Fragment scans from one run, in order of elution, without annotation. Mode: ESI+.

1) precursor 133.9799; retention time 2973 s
122.941 100

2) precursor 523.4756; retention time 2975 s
508.000 42
507.494 69
498.491 100
497.817 34
481.511 38
480.483 58
460.822 40
454.938 30
451.534 40
450.313 41
437.004 31
403.343 29
402.816 30
399.843 31
388.369 36
364.831 27
351.891 33
285.872 28
285.257 30
271.913 45
266.252 33
257.252 27

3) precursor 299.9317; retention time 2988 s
298.038 22
297.897 30
297.214 28
294.972 28
283.905 23
276.937 28
263.898 23
261.910 54
260.173 21
257.249 100
243.898 20
242.945 39
232.919 21
226.956 27
215.092 34
209.873 29
203.937 19
172.968 19
172.160 19
149.902 21
131.104 34
56.016 29

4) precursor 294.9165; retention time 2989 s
279.908 29
278.900 47
276.891 44
275.992 31
275.236 44
273.124 35
270.917 35
257.246 100
254.199 43
250.962 38
239.230 45
234.937 55
234.900 58
226.957 34
205.922 50
199.005 52
135.115 39

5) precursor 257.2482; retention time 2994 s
254.946 74
254.913 52
252.951 42
236.939 68
234.941 89
226.951 34
216.934 100
216.132 37
215.215 35
213.930 34
200.126 36
199.914 59
198.918 88
197.912 37
195.911 35
168.924 33
165.926 32
163.148 32
136.927 32
135.942 41
131.102 34
52.026 32

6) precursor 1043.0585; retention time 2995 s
1001.696 5
946.207 15
945.995 37
944.992 80
944.128 42
944.006 100
943.578 23
854.572 19
317.169 18
122.059 37

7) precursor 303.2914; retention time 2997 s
286.923 41
282.125 30
281.912 41
268.911 43
263.905 100
261.908 62
248.946 44
245.892 91
242.988 30
238.772 41
237.877 68
228.885 39
227.902 52
227.884 88
226.879 36
225.889 46
209.868 31
203.049 35
197.119 42
149.129 32
149.008 42
134.947 36

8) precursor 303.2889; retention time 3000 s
287.917 27
286.920 27
286.276 27
281.913 55
280.027 19
268.917 25
264.890 28
263.905 100
263.149 18
262.942 29
261.911 19
245.892 51
237.875 18
228.879 22
227.880 51
221.883 22
218.883 24
211.209 31
210.866 16
159.118 23
116.913 32
55.995 24

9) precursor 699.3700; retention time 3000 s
688.902 42
681.369 38
627.712 37
553.452 34
525.428 32
503.223 37
442.345 31
441.314 44
441.234 34
440.391 47
440.345 31
439.339 100
438.348 41
437.857 31
401.197 31
371.170 35
173.072 41
164.926 50
156.955 55
137.136 34
115.045 35
101.025 34

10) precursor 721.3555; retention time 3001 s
721.357 100
719.342 23
710.827 25
648.030 21
590.058 30
550.859 22
513.083 24
465.388 25
465.357 25
463.299 28
462.320 20
443.267 25
441.351 26
439.338 21
370.269 19
301.264 22
283.022 52
278.977 20
278.897 50
266.005 22
164.923 35
97.098 23

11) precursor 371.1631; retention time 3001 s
371.163 100
369.352 39
363.232 21
356.126 24
355.079 21
354.843 18
327.199 19
323.232 25
275.201 29
200.933 21
198.014 18
197.083 24
196.955 22
193.119 24
189.151 22
181.090 22
175.149 23
166.163 22
152.987 17
136.119 23
135.121 24
102.044 19

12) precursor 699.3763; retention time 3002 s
699.371 19
682.356 19
681.347 20
654.948 20
644.116 23
599.764 19
542.148 20
495.767 19
492.937 18
492.125 18
441.322 20
440.370 39
440.344 67
439.345 100
398.102 21
395.318 36
369.342 23
341.318 31
259.091 19
184.070 17
123.123 22
115.071 18

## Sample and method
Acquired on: maXis
Run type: medium control
Dose: 2 mg per 100 uL
Material: plant feed
Study: Autism MIA mouse model 20140808
